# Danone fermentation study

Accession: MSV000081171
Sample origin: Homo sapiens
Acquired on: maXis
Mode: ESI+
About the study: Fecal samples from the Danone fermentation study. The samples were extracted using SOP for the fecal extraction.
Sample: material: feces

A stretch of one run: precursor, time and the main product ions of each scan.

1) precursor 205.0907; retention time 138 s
(126.0423 1%)|(139.0516 4%)|(145.0193 2%)|(148.0578 1%)|(152.0569 1%)|
(161.0645 11%)|(163.0260 2%)|(181.0378 2%)|(183.0777 16%)|(189.0408 1%)|
(205.0912 100%)

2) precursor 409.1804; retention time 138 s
(349.1843 12%)|(407.1878 67%)|(409.1823 100%)

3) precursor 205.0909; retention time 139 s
(100.9926 1%)|(126.0432 1%)|(135.0497 1%)|(139.0505 2%)|(145.0156 2%)|
(148.0593 1%)|(160.0593 1%)|(161.0646 12%)|(163.0286 3%)|(181.0408 1%)|
(183.0774 14%)|(187.0246 1%)|(189.0444 2%)|(205.0911 100%)

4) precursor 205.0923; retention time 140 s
(77.0403 1%)|(87.0842 1%)|(105.0277 1%)|(126.0428 2%)|(139.0504 2%)|
(143.0014 1%)|(145.0166 1%)|(148.0585 4%)|(151.0190 1%)|(151.1148 1%)|
(161.0642 10%)|(163.0302 4%)|(169.0979 1%)|(174.0724 1%)|(181.0378 2%)|
(183.0383 2%)|(183.0770 13%)|(187.0964 1%)|(189.0432 1%)|(194.0858 1%)|
(196.1108 1%)|(205.0909 100%)

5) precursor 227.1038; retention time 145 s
(139.0518 1%)|(145.0167 4%)|(161.0638 8%)|(163.0266 5%)|(174.0721 1%)|
(181.0383 1%)|(183.0776 7%)|(189.0425 2%)|(196.0866 1%)|(205.0906 15%)|
(207.0515 6%)|(208.0585 1%)|(225.0611 1%)|(227.1038 100%)

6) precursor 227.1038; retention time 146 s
(89.0606 1%)|(126.0441 1%)|(139.0514 1%)|(145.0185 1%)|(148.0583 1%)|
(161.0648 7%)|(163.0282 3%)|(174.0713 1%)|(181.0366 1%)|(183.0781 7%)|
(189.0432 2%)|(196.0862 1%)|(205.0916 13%)|(207.0544 6%)|(225.0621 1%)|
(227.1039 100%)

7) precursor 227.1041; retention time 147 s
(121.1044 1%)|(126.0434 1%)|(139.0521 2%)|(145.0170 1%)|(161.0663 6%)|
(163.0293 3%)|(181.0379 2%)|(183.0783 4%)|(189.0446 2%)|(196.0864 1%)|
(205.0910 14%)|(206.0914 1%)|(207.0540 4%)|(209.1173 1%)|(209.1546 1%)|
(225.0639 1%)|(227.1043 100%)

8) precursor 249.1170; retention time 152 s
(89.0599 1%)|(139.0509 2%)|(143.0010 1%)|(145.0174 3%)|(161.0649 5%)|
(163.0287 5%)|(174.0765 1%)|(181.0355 2%)|(183.0786 3%)|(189.0434 3%)|
(196.0853 1%)|(205.0902 5%)|(207.0540 8%)|(225.0638 1%)|(227.1042 17%)|
(233.0691 5%)|(249.1168 100%)

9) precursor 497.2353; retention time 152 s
(103.0410 1%)|(116.0758 1%)|(162.0907 1%)|(172.1023 1%)|(198.7628 1%)|
(205.1060 1%)|(223.8740 1%)|(224.0790 1%)|(237.8431 1%)|(250.1517 1%)|
(251.0822 1%)|(265.1671 1%)|(267.0731 1%)|(288.1385 1%)|(318.1280 1%)|
(334.1740 1%)|(378.0364 1%)|(384.8797 1%)|(477.2974 1%)|(494.1526 1%)|
(495.2349 1%)|(497.2363 100%)

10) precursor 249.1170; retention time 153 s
(100.9919 1%)|(139.0518 2%)|(145.0164 2%)|(152.0602 1%)|(161.0649 8%)|
(163.0281 4%)|(174.0724 1%)|(181.0375 2%)|(183.0780 4%)|(189.0424 2%)|
(189.0945 1%)|(196.0856 2%)|(205.0914 5%)|(207.0538 6%)|(218.0983 1%)|
(225.0666 1%)|(227.1054 13%)|(228.1062 1%)|(231.0531 1%)|(233.0683 3%)|
(234.0721 1%)|(249.1173 100%)

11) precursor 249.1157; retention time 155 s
(126.0428 1%)|(139.0514 3%)|(145.0164 2%)|(159.0786 1%)|(161.0649 6%)|
(163.0284 5%)|(174.0731 2%)|(181.0382 1%)|(183.0778 5%)|(187.0747 1%)|
(189.0438 3%)|(196.0867 2%)|(204.0738 1%)|(205.0908 6%)|(207.0555 7%)|
(209.0542 1%)|(218.0985 1%)|(225.0653 1%)|(227.1044 15%)|(233.0693 3%)|
(249.1171 100%)

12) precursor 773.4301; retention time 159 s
(249.1173 4%)|(271.1302 100%)|(272.1330 6%)|(522.2824 10%)|(522.7828 7%)

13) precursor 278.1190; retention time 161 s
(89.0572 26%)|(137.0358 23%)|(138.0320 25%)|(139.0508 17%)|(147.0364 44%)|
(160.0470 45%)|(163.0293 15%)|(179.0006 38%)|(182.0594 55%)|(183.0604 16%)|
(205.0161 37%)|(205.0946 20%)|(220.0269 16%)|(224.1477 17%)|(229.0876 14%)|
(235.0806 18%)|(237.0764 15%)|(249.0402 48%)|(251.0455 17%)|(253.1599 18%)|
(259.1909 19%)|(278.1178 100%)

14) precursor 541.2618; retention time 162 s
(481.2620 11%)|(539.2683 100%)|(541.2639 52%)

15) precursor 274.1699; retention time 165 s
(80.0555 25%)|(89.0600 100%)|(90.0611 8%)|(91.0553 10%)|(102.0670 31%)|
(107.0684 6%)|(111.0728 13%)|(124.0805 23%)|(133.0636 4%)|(133.0852 97%)|
(134.0897 9%)|(146.0939 10%)|(155.0999 42%)|(165.9949 5%)|(177.1111 47%)|
(178.1132 10%)|(199.1214 7%)|(215.0242 7%)|(221.1475 8%)|(239.1597 5%)|
(250.0149 4%)|(252.1245 6%)

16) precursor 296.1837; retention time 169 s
(80.0552 15%)|(87.0444 5%)|(89.0597 100%)|(102.0685 17%)|(124.0814 24%)|
(133.0854 75%)|(134.0880 6%)|(146.0933 7%)|(155.0995 24%)|(164.1042 5%)|
(177.1116 36%)|(221.1385 7%)

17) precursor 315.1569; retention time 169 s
(89.0594 3%)|(105.0331 2%)|(145.0169 2%)|(149.0596 25%)|(150.0628 3%)|
(161.0656 3%)|(163.0277 2%)|(174.0730 1%)|(183.0764 1%)|(189.0443 2%)|
(196.0846 1%)|(207.0536 5%)|(218.0977 2%)|(227.1035 1%)|(233.0688 4%)|
(240.1134 2%)|(249.1159 1%)|(251.0797 6%)|(271.1325 2%)|(277.0956 3%)|
(293.1430 9%)|(315.1573 100%)

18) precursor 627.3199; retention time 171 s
(150.0576 1%)|(172.0134 1%)|(195.1288 1%)|(238.0377 1%)|(277.1048 1%)|
(283.1547 1%)|(365.1352 1%)|(460.1602 1%)|(482.2358 1%)|(488.1796 1%)|
(514.1379 1%)|(569.3141 11%)|(570.3115 3%)|(571.3256 1%)|(585.2639 1%)|
(607.3422 1%)|(623.3499 1%)|(624.3115 1%)|(624.3639 2%)|(625.2525 1%)|
(625.3137 1%)|(627.3197 100%)

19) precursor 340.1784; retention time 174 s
(89.0593 2%)|(105.0333 1%)|(129.0559 1%)|(133.0830 1%)|(144.0770 1%)|
(163.0740 2%)|(166.0927 1%)|(177.1095 1%)|(183.0776 1%)|(220.0996 1%)|
(337.6704 2%)|(338.1091 6%)|(338.1747 4%)|(340.1782 100%)

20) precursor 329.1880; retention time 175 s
(89.0594 100%)|(90.0635 5%)|(107.0708 4%)|(122.0639 6%)|(131.0655 4%)|
(133.0849 59%)|(134.0916 6%)|(144.0769 49%)|(149.0591 12%)|(156.0967 4%)|
(166.0899 47%)|(173.0770 4%)|(175.0961 7%)|(177.1142 31%)|(188.1018 27%)|
(210.1174 9%)|(221.1386 13%)|(237.0845 5%)|(283.1793 5%)|(327.1337 4%)|
(329.1840 9%)

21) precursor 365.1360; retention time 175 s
(89.0584 4%)|(147.0406 5%)|(243.1012 4%)|(273.1611 4%)|(362.1895 9%)|
(362.6939 81%)|(363.1284 3%)|(363.1942 72%)|(363.2525 3%)|(365.1351 100%)

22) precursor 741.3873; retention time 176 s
(89.0608 10%)|(131.1234 5%)|(188.0698 4%)|(195.0621 6%)|(195.0833 6%)|
(206.0884 5%)|(213.1293 5%)|(248.0866 5%)|(282.1049 5%)|(283.1695 5%)|
(359.1825 6%)|(473.7046 7%)|(552.1391 5%)|(598.3724 5%)|(673.1972 5%)|
(679.4085 18%)|(680.4084 5%)|(680.4362 7%)|(681.4063 6%)|(720.4152 6%)|
(739.3170 5%)|(741.3869 100%)

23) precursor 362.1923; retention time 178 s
(89.0587 4%)|(105.0346 1%)|(133.0855 2%)|(144.0777 1%)|(162.0655 1%)|
(163.0742 2%)|(166.0920 3%)|(177.1143 1%)|(188.1014 1%)|(210.1149 1%)|
(221.1355 1%)|(351.7017 2%)|(359.1850 1%)|(359.6826 2%)|(360.1861 3%)|
(360.6811 1%)|(362.1917 100%)

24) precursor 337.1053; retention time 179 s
(80.0548 2%)|(89.0603 18%)|(102.0691 3%)|(124.0807 4%)|(131.0691 1%)|
(133.0857 13%)|(142.0913 1%)|(146.0951 1%)|(155.1014 5%)|(164.1043 1%)|
(166.0880 2%)|(168.1084 2%)|(175.1001 1%)|(177.1123 6%)|(207.0529 1%)|
(210.1174 2%)|(221.1406 2%)|(277.1014 1%)|(315.1589 1%)|(329.1867 2%)|
(335.1617 1%)|(337.1051 100%)

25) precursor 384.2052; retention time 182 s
(87.0439 1%)|(89.0604 7%)|(90.0655 1%)|(131.0722 1%)|(133.0865 3%)|
(144.0773 4%)|(166.0933 3%)|(177.1127 2%)|(188.1037 2%)|(206.1001 1%)|
(210.1178 2%)|(221.1374 1%)|(222.1488 1%)|(233.0701 1%)|(251.0748 1%)|
(254.1438 1%)|(373.2137 3%)|(373.7112 2%)|(374.2176 1%)|(381.7003 6%)|
(382.1987 5%)|(384.2061 100%)

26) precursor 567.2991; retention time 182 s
(89.0593 2%)|(167.0675 1%)|(223.0991 1%)|(249.1142 1%)|(268.1010 1%)|
(337.1072 3%)|(341.1852 1%)|(365.1424 2%)|(371.2249 2%)|(375.1325 1%)|
(403.1169 1%)|(478.2316 1%)|(545.2018 1%)|(547.2805 1%)|(547.3377 4%)|
(548.3350 3%)|(549.3411 1%)|(564.2643 1%)|(564.3564 6%)|(565.2738 1%)|
(565.3491 2%)|(567.3015 100%)

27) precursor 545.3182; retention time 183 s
(87.0439 59%)|(89.0605 18%)|(131.0677 7%)|(133.0828 21%)|(177.1097 8%)|
(219.1245 8%)|(233.0798 13%)|(265.1348 6%)|(267.0265 7%)|(280.0996 7%)|
(283.1425 7%)|(337.1030 100%)|(338.1151 12%)|(339.1140 7%)|(367.1489 7%)|
(381.1910 7%)|(430.7451 7%)|(438.1575 7%)|(529.2877 8%)|(534.1634 7%)|
(542.3040 6%)|(543.2463 10%)

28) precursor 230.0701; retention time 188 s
(95.0486 2%)|(105.0334 55%)|(106.0368 9%)|(145.0197 3%)|(149.0589 16%)|
(150.0621 15%)|(160.9909 6%)|(163.0269 9%)|(179.0013 13%)|(181.0372 6%)|
(197.0121 24%)|(207.0528 6%)|(212.1029 3%)|(215.0229 30%)|(216.0276 2%)|
(225.0651 5%)|(230.0695 100%)

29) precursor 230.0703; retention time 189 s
(77.0393 3%)|(105.0333 56%)|(106.0370 5%)|(149.0592 16%)|(150.0640 10%)|
(160.9914 8%)|(163.0264 7%)|(179.0021 11%)|(181.0398 2%)|(197.0123 18%)|
(198.0170 2%)|(207.0531 6%)|(212.0979 3%)|(215.0240 32%)|(216.0261 2%)|
(225.0636 5%)|(230.0704 100%)

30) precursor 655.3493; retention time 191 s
(133.0880 6%)|(151.1116 4%)|(207.0618 5%)|(215.0604 4%)|(217.0672 11%)|
(279.1613 4%)|(295.1494 4%)|(319.1678 9%)|(321.1383 4%)|(337.1053 48%)|
(337.1931 5%)|(338.1087 21%)|(339.1263 6%)|(341.1455 75%)|(342.1504 13%)|
(365.1447 4%)|(375.1211 6%)|(388.1851 4%)|(445.2290 5%)|(652.4021 9%)|
(653.3467 7%)|(655.3511 100%)

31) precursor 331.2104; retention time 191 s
(99.0418 3%)|(105.0336 5%)|(125.0940 5%)|(149.0593 71%)|(150.0634 7%)|
(159.1167 3%)|(166.0858 4%)|(215.0236 4%)|(230.0702 6%)|(235.1236 3%)|
(251.1093 3%)|(265.0377 3%)|(311.1133 3%)|(329.1577 6%)|(329.1914 16%)|
(331.2095 100%)

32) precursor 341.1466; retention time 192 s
(89.0572 8%)|(95.0499 5%)|(105.0331 25%)|(107.0463 5%)|(123.0437 5%)|
(126.0928 5%)|(133.0855 8%)|(152.0797 6%)|(163.0773 100%)|(170.0857 5%)|
(177.0926 5%)|(181.0430 4%)|(195.1004 4%)|(197.0111 4%)|(217.0736 25%)|
(230.0686 6%)|(239.0538 6%)|(270.1032 6%)|(281.9164 6%)|(305.1463 5%)|
(339.1114 9%)|(341.1491 64%)

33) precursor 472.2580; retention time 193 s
(89.0592 16%)|(133.0848 10%)|(149.0607 3%)|(166.0914 8%)|(177.1118 5%)|
(188.1048 6%)|(210.1137 2%)|(221.1375 3%)|(232.1311 5%)|(233.0786 14%)|
(254.1487 3%)|(261.1095 7%)|(265.1434 4%)|(277.1592 3%)|(345.1767 5%)|
(347.1764 3%)|(451.1630 3%)|(461.2656 9%)|(469.2526 13%)|(469.7592 13%)|
(470.2484 8%)|(472.2583 100%)

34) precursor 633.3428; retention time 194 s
(87.0421 4%)|(89.0593 16%)|(133.0841 7%)|(177.1123 11%)|(219.1191 4%)|
(233.0669 4%)|(305.1429 4%)|(319.1631 4%)|(343.1638 6%)|(423.1319 6%)|
(437.2366 6%)|(481.2778 5%)|(593.2790 4%)|(622.3547 14%)|(622.8587 11%)|
(623.3479 11%)|(623.8503 4%)|(630.3278 40%)|(630.8380 21%)|(631.2941 4%)|
(631.3564 7%)|(633.3428 100%)

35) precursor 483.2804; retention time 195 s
(87.0447 7%)|(89.0604 69%)|(102.0668 10%)|(133.0861 100%)|(134.0868 7%)|
(144.0757 13%)|(155.0988 6%)|(166.0901 44%)|(167.0930 6%)|(177.1122 45%)|
(178.1179 8%)|(188.1037 33%)|(199.1262 14%)|(210.1140 17%)|(221.1374 17%)|
(232.1306 19%)|(254.1412 12%)|(265.1681 10%)|(472.2915 5%)|(481.2574 25%)|
(481.3049 7%)|(483.2776 10%)

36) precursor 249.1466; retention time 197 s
(104.0246 8%)|(111.0835 8%)|(113.0951 6%)|(149.1359 8%)|(163.0820 8%)|
(179.0033 14%)|(187.1479 6%)|(188.1175 7%)|(189.0535 6%)|(192.0718 6%)|
(202.0832 6%)|(202.1311 5%)|(208.0697 8%)|(208.1369 8%)|(215.0251 9%)|
(218.0520 8%)|(220.0888 6%)|(223.0352 8%)|(229.0605 11%)|(231.1259 6%)|
(233.1115 6%)|(249.1458 100%)

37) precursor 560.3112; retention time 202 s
(87.0420 3%)|(89.0598 12%)|(133.0851 13%)|(177.1132 5%)|(188.1024 5%)|
(210.1101 3%)|(232.1322 4%)|(233.0774 3%)|(240.1230 3%)|(277.0952 3%)|
(337.1084 10%)|(349.1761 2%)|(549.3204 5%)|(549.8215 5%)|(550.3141 3%)|
(557.2512 3%)|(557.2992 13%)|(557.8342 16%)|(558.2975 6%)|(558.3260 5%)|
(558.8058 3%)|(560.3116 100%)

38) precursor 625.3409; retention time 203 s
(167.0715 4%)|(218.0729 3%)|(285.1622 4%)|(287.1438 3%)|(303.1640 4%)|
(317.1500 3%)|(319.1642 3%)|(327.1122 5%)|(335.2030 3%)|(343.1611 4%)|
(344.1722 4%)|(466.2305 15%)|(468.2502 8%)|(469.2494 4%)|(480.2191 3%)|
(551.3035 4%)|(591.3165 14%)|(592.3187 6%)|(622.0212 5%)|(623.2065 4%)|
(623.2991 5%)|(625.3398 100%)

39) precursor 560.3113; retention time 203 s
(89.0585 4%)|(124.0836 5%)|(146.0501 3%)|(177.1156 4%)|(199.1205 4%)|
(210.1158 4%)|(221.1463 4%)|(232.1331 4%)|(273.1231 3%)|(276.1575 5%)|
(277.0975 5%)|(337.0681 4%)|(337.1066 9%)|(416.1540 4%)|(483.7975 4%)|
(549.3212 5%)|(549.8274 4%)|(557.2957 9%)|(557.8368 16%)|(558.2806 5%)|
(558.3333 12%)|(560.3138 100%)

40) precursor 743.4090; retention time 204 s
(89.0606 14%)|(95.0501 10%)|(133.0834 11%)|(143.0887 9%)|(177.1126 9%)|
(336.6822 12%)|(336.8188 9%)|(360.2103 10%)|(461.6713 9%)|(525.2831 12%)|
(532.3195 9%)|(666.1755 10%)|(696.9316 10%)|(732.4117 34%)|(732.9180 17%)|
(733.4213 13%)|(740.4055 23%)|(740.4735 10%)|(740.9186 31%)|(741.4075 25%)|
(741.8871 11%)|(743.4022 100%)

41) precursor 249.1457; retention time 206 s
(107.0360 4%)|(110.0949 3%)|(118.0759 5%)|(123.0606 5%)|(143.0483 4%)|
(145.1020 3%)|(163.0727 4%)|(165.0088 3%)|(170.0403 5%)|(172.0610 4%)|
(187.0159 3%)|(197.0143 3%)|(199.0463 5%)|(202.0863 4%)|(204.1370 3%)|
(213.1514 3%)|(220.8579 3%)|(222.0020 3%)|(230.1891 3%)|(231.1451 3%)|
(236.1200 5%)|(249.1467 100%)

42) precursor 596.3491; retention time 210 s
(211.1231 7%)|(212.1281 4%)|(271.1437 5%)|(285.1599 15%)|(343.1653 60%)|
(344.1723 100%)|(345.1766 39%)|(346.1801 6%)|(468.2492 14%)|(469.2550 15%)|
(470.2643 16%)|(593.3326 83%)|(594.3361 37%)|(596.3508 7%)

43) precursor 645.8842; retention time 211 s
(89.0591 29%)|(133.0868 19%)|(134.0884 15%)|(149.0574 30%)|(166.0875 11%)|
(177.1136 19%)|(221.1402 12%)|(315.1221 13%)|(337.1047 100%)|(344.1252 15%)|
(363.1877 18%)|(365.1340 15%)|(426.3559 11%)|(433.1577 13%)|(473.6791 11%)|
(500.2633 13%)|(516.9288 11%)|(635.8909 12%)|(643.3260 28%)|(643.9070 13%)|
(644.2501 13%)|(645.8792 58%)

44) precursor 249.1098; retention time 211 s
(84.0797 4%)|(106.0366 4%)|(133.0598 3%)|(161.0971 3%)|(164.1088 4%)|
(168.1032 4%)|(171.0811 3%)|(172.0933 3%)|(186.0126 4%)|(188.1709 4%)|
(190.0831 6%)|(207.1153 4%)|(215.0331 4%)|(217.0237 3%)|(219.0782 5%)|
(230.0872 4%)|(231.0745 3%)|(233.0331 3%)|(240.1192 4%)|(246.0487 6%)|
(247.0661 4%)|(249.1077 100%)

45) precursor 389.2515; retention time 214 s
(101.0571 2%)|(107.0510 2%)|(127.0432 2%)|(203.8052 2%)|(204.1051 2%)|
(206.0824 2%)|(223.1136 3%)|(248.0833 4%)|(256.0999 2%)|(276.0797 2%)|
(286.1801 2%)|(311.0973 2%)|(317.2001 2%)|(345.2058 2%)|(353.2285 2%)|
(369.1458 2%)|(371.1953 2%)|(373.1698 2%)|(381.2108 2%)|(387.1349 2%)|
(387.2367 2%)|(389.2503 100%)

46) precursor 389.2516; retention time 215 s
(89.0610 3%)|(149.0589 2%)|(151.0561 2%)|(163.0764 2%)|(165.0193 3%)|
(188.9499 2%)|(219.0798 2%)|(219.1673 2%)|(245.0770 2%)|(247.0875 2%)|
(257.1062 3%)|(298.0573 2%)|(317.1487 2%)|(320.1014 2%)|(328.1906 3%)|
(333.1665 4%)|(340.6595 2%)|(343.1077 2%)|(361.1961 3%)|(366.0341 2%)|
(370.1241 2%)|(389.2516 100%)

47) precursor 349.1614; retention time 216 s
(80.8797 3%)|(147.1170 4%)|(158.1194 4%)|(159.1164 4%)|(182.8733 3%)|
(190.0725 5%)|(207.1393 3%)|(215.1445 4%)|(239.1817 5%)|(257.1318 4%)|
(257.1881 6%)|(272.1034 4%)|(275.1991 4%)|(285.1233 7%)|(301.1758 4%)|
(303.1875 8%)|(304.1445 3%)|(331.1852 4%)|(347.1078 8%)|(347.1812 4%)|
(347.2158 8%)|(349.1627 100%)

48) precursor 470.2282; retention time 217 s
(129.0789 5%)|(133.0845 4%)|(143.1085 5%)|(163.1185 4%)|(199.1192 4%)|
(213.1018 7%)|(213.1408 5%)|(229.0705 4%)|(233.0884 5%)|(245.1292 5%)|
(261.1143 6%)|(261.1491 4%)|(265.1281 5%)|(317.1471 4%)|(345.1440 100%)|
(345.1999 4%)|(346.1464 14%)|(450.2798 4%)|(467.2324 7%)|(467.2724 6%)|
(468.3114 6%)|(470.2295 37%)

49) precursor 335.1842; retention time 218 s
(84.0816 6%)|(89.0595 5%)|(95.0511 6%)|(105.0345 8%)|(115.0049 5%)|
(127.0798 5%)|(149.0642 13%)|(150.0622 21%)|(151.9893 5%)|(157.1018 5%)|
(175.1197 5%)|(192.1057 5%)|(198.0579 5%)|(201.1104 5%)|(205.0763 6%)|
(208.0929 20%)|(225.0266 5%)|(249.0395 5%)|(249.0841 5%)|(311.0757 5%)|
(333.1938 5%)|(335.1831 100%)

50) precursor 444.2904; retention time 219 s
(93.0736 6%)|(142.0263 100%)|(161.1322 4%)|(233.0779 25%)|(234.0891 4%)|
(242.0794 4%)|(337.1036 5%)|(399.1758 5%)|(428.2510 4%)|(428.3145 39%)|
(429.3270 14%)|(430.3323 28%)|(442.2440 5%)|(444.2957 10%)

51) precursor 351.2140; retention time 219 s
(84.0789 4%)|(96.0888 2%)|(113.8716 2%)|(119.0859 2%)|(149.0561 2%)|
(154.8531 2%)|(194.0996 2%)|(195.1013 2%)|(203.1805 2%)|(205.1220 2%)|
(211.1372 3%)|(233.0780 3%)|(233.1269 3%)|(251.1695 2%)|(286.1857 2%)|
(294.1265 2%)|(327.0338 3%)|(333.1977 3%)|(349.1623 14%)|(349.1980 17%)|
(349.2650 3%)|(351.2125 100%)

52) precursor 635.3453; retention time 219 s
(115.0754 100%)|(195.0841 22%)|(273.1201 23%)|(279.2320 18%)|(291.1701 18%)|
(317.1399 19%)|(337.1129 54%)|(357.1360 20%)|(358.1497 40%)|(365.1351 19%)|
(387.1947 78%)|(388.1927 24%)|(408.1312 22%)|(465.2235 40%)|(466.2283 50%)|
(468.2542 22%)|(511.2597 24%)|(569.3228 21%)|(591.2941 22%)|(613.6145 20%)|
(617.3734 28%)|(635.3452 71%)

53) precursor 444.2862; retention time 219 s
(89.0579 5%)|(101.0579 8%)|(123.0430 7%)|(135.1163 5%)|(142.0258 100%)|
(180.1111 5%)|(223.0581 6%)|(233.0403 5%)|(233.0756 31%)|(293.1498 5%)|
(312.2007 5%)|(312.2452 5%)|(323.2106 7%)|(358.0432 5%)|(400.1545 6%)|
(409.2617 5%)|(428.3173 57%)|(429.1770 5%)|(429.3213 9%)|(430.3305 17%)|
(441.3401 5%)|(442.2218 6%)

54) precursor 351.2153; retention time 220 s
(101.0586 2%)|(123.0392 2%)|(137.0597 3%)|(153.0888 2%)|(182.1497 2%)|
(205.1603 2%)|(221.1281 3%)|(253.0318 2%)|(262.0565 2%)|(271.1945 2%)|
(285.1216 3%)|(289.1042 2%)|(304.1516 2%)|(308.1441 2%)|(315.1993 2%)|
(317.1884 2%)|(331.1599 2%)|(333.2080 2%)|(334.1106 2%)|(334.2090 3%)|
(349.1962 9%)|(351.2133 100%)

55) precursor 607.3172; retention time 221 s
(164.0749 7%)|(185.1073 8%)|(267.1568 9%)|(287.1396 18%)|(299.1391 11%)|
(301.1070 8%)|(301.1533 50%)|(302.1569 12%)|(303.1674 12%)|(313.1174 14%)|
(315.1327 14%)|(316.1345 9%)|(317.1483 100%)|(318.1480 34%)|(337.1079 23%)|
(395.1379 8%)|(482.1423 11%)|(482.2220 10%)|(483.2234 8%)|(484.2464 9%)|
(605.2953 15%)|(607.3216 30%)

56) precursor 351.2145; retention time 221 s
(92.9834 2%)|(105.0328 2%)|(137.0599 2%)|(150.0589 2%)|(164.1044 2%)|
(167.0410 2%)|(171.1199 2%)|(206.1550 2%)|(224.0760 2%)|(229.0672 2%)|
(235.1678 2%)|(247.1156 2%)|(250.2015 2%)|(277.8802 2%)|(285.1809 2%)|
(303.1672 2%)|(324.1196 2%)|(333.2144 2%)|(334.2079 4%)|(349.1094 3%)|
(349.1966 11%)|(351.2141 100%)

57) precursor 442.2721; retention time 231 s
(83.0844 7%)|(120.0840 7%)|(125.0624 7%)|(133.1014 11%)|(135.1200 7%)|
(142.0255 100%)|(161.1270 7%)|(166.0889 7%)|(177.1240 7%)|(194.0867 7%)|
(195.0640 7%)|(217.1976 7%)|(221.1552 7%)|(233.0807 28%)|(261.1334 7%)|
(275.1304 8%)|(340.1686 7%)|(353.2459 7%)|(380.1407 12%)|(394.1890 7%)|
(440.2049 11%)|(440.2831 17%)

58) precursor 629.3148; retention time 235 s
(76.9762 2%)|(129.0904 3%)|(149.0603 4%)|(150.0654 2%)|(155.0728 2%)|
(177.1175 2%)|(215.0285 4%)|(242.0034 2%)|(261.1076 5%)|(263.1164 2%)|
(301.1561 2%)|(313.0978 3%)|(321.1530 2%)|(345.1693 3%)|(507.2729 2%)|
(566.6662 2%)|(625.8577 3%)|(626.3581 4%)|(627.2610 2%)|(627.3259 3%)|
(627.7018 2%)|(629.3146 100%)

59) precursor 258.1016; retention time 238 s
(105.0329 20%)|(106.0373 3%)|(117.0921 7%)|(118.0972 2%)|(160.9911 5%)|
(163.0752 26%)|(164.0793 18%)|(165.0793 2%)|(166.0587 2%)|(179.0009 10%)|
(180.0052 2%)|(191.0548 4%)|(197.0125 19%)|(197.0826 26%)|(198.0872 2%)|
(206.0872 15%)|(209.0664 6%)|(215.0220 37%)|(233.0286 2%)|(239.1295 3%)|
(240.1306 9%)|(258.1016 100%)

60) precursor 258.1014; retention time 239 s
(105.0331 24%)|(117.0901 8%)|(145.0716 3%)|(154.0768 2%)|(157.0532 3%)|
(160.9897 5%)|(163.0754 30%)|(164.0791 24%)|(165.0824 4%)|(166.0584 2%)|
(179.0010 10%)|(191.0598 4%)|(197.0119 25%)|(197.0833 31%)|(206.0878 21%)|
(209.0674 5%)|(215.0234 36%)|(216.0252 5%)|(233.0329 2%)|(239.1305 3%)|
(240.1297 7%)|(258.1012 100%)

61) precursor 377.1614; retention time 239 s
(179.0026 7%)|(215.0222 10%)|(258.0670 6%)|(258.1026 100%)|(259.1025 10%)|
(295.0838 5%)

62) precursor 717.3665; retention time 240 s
(81.0352 3%)|(81.0698 3%)|(129.0773 3%)|(131.0775 3%)|(149.0582 3%)|
(160.9948 3%)|(221.1182 2%)|(233.0905 2%)|(256.1453 3%)|(261.1084 3%)|
(295.2247 3%)|(382.1358 3%)|(428.2623 3%)|(479.2834 4%)|(517.1839 2%)|
(538.0784 3%)|(556.3428 3%)|(704.1984 3%)|(713.4483 3%)|(715.3436 3%)|
(715.4105 4%)|(717.3666 100%)

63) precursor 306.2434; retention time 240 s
(80.0481 4%)|(86.0975 2%)|(105.0325 4%)|(107.0864 2%)|(147.1170 4%)|
(149.0612 4%)|(153.0399 4%)|(160.9923 3%)|(163.1327 3%)|(166.0525 2%)|
(173.1297 5%)|(184.1120 2%)|(191.0595 3%)|(215.0257 6%)|(215.1737 2%)|
(225.1661 3%)|(269.1085 4%)|(276.1110 2%)|(277.6962 3%)|(295.1600 2%)|
(296.2044 5%)|(306.2444 100%)
